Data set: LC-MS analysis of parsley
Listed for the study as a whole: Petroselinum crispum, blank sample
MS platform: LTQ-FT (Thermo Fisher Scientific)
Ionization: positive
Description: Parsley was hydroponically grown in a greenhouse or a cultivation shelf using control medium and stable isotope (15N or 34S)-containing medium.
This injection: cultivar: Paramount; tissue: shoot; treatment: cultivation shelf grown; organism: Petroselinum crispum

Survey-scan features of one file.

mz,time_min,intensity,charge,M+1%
663.455,103.43,3.8e4,-,-
921.429,103.46,3.8e4,-,-
614.295,103.48,1.1e5,-,-
552.867,103.48,1.0e5,-,-
502.606,103.48,6.9e4,-,-
789.800,103.48,5.9e4,-,-
801.458,103.48,4.6e4,-,-
1105.705,103.48,4.6e4,-,-
457.351,103.48,3.6e4,-,-
508.350,103.51,5.3e4,-,-
634.419,103.51,4.6e4,-,-
581.400,103.54,8.5e4,-,-
650.415,103.54,6.3e4,-,-
688.423,103.54,4.3e4,-,-
632.403,103.54,4.2e4,-,-
583.400,103.54,4.0e4,-,-
600.429,103.56,1.3e5,-,-
600.375,103.56,1.0e5,-,-
436.293,103.56,7.3e4,-,-
845.079,103.56,4.2e4,-,-
665.406,103.56,4.1e4,-,-
614.281,103.59,1.3e5,-,-
552.855,103.59,1.1e5,-,-
691.063,103.59,1.1e5,-,-
508.351,103.59,8.0e4,-,-
119.885,103.59,5.6e4,-,-
394.901,103.59,5.4e4,-,-
704.417,103.59,4.6e4,-,-
460.717,103.59,4.4e4,-,-
368.572,103.59,3.9e4,-,-
643.401,103.59,3.7e4,-,-
552.841,103.62,4.6e4,-,-
582.403,103.62,4.1e4,-,-
460.708,103.62,3.8e4,-,-
631.401,103.65,8.4e4,1,65
1127.638,103.65,6.6e4,-,-
1122.359,103.65,5.8e4,-,-
633.416,103.70,9.6e4,1,54
665.407,103.70,4.3e4,-,-
780.528,103.72,7.4e4,1,55
640.407,103.72,5.0e4,-,-
691.051,103.76,9.9e4,-,-
502.593,103.76,7.0e4,-,-
368.568,103.76,4.3e4,-,-
694.497,103.76,3.7e4,-,-
966.122,103.76,3.7e4,-,-
394.894,103.79,5.0e4,-,-
661.411,103.82,1.2e5,1,49
959.678,103.82,7.4e4,-,-
610.566,103.82,4.7e4,-,-
479.850,103.82,4.2e4,-,-
567.412,103.82,3.8e4,-,-
599.360,103.82,3.7e4,1,29
482.102,103.82,3.7e4,-,-
517.718,103.84,1.3e5,-,-
964.826,103.84,1.2e5,-,-
843.097,103.84,1.1e5,-,-
962.245,103.84,1.0e5,-,-
562.953,103.84,1.0e5,-,-
581.400,103.84,8.9e4,-,-
967.421,103.84,8.5e4,-,-
677.023,103.84,8.4e4,-,-
673.221,103.84,8.3e4,-,-
560.321,103.84,8.1e4,-,-
675.751,103.84,7.7e4,-,-
789.771,103.84,7.5e4,-,-
1124.113,103.84,7.5e4,-,-
119.885,103.84,7.4e4,-,-
561.196,103.84,7.4e4,-,-
481.134,103.84,7.0e4,-,-
599.433,103.84,6.9e4,1,48
748.643,103.84,6.8e4,-,-
1382.058,103.84,6.4e4,-,-
1125.873,103.84,6.1e4,-,-
518.838,103.84,5.8e4,-,-
613.692,103.84,5.5e4,-,-
847.068,103.84,5.4e4,-,-
1219.376,103.84,5.4e4,2,98
483.723,103.84,4.8e4,-,-
481.779,103.84,4.4e4,-,-
483.073,103.84,4.1e4,-,-
560.758,103.84,3.9e4,-,-
519.212,103.87,1.2e5,1,25
750.205,103.87,9.6e4,-,-
516.973,103.87,9.6e4,-,-
562.073,103.87,8.6e4,-,-
614.741,103.87,8.4e4,-,-
1120.610,103.87,7.9e4,-,-
518.464,103.87,7.8e4,-,-
1165.826,103.87,7.5e4,1,85
612.646,103.87,7.2e4,-,-
563.836,103.87,6.1e4,-,-
597.395,103.87,6.1e4,1,46
518.090,103.87,4.9e4,-,-
846.073,103.87,4.8e4,-,-
1353.997,103.87,4.8e4,-,-
921.410,103.87,4.7e4,-,-
839.162,103.87,4.6e4,-,-
615.387,103.87,4.6e4,1,60
615.794,103.87,4.3e4,-,-
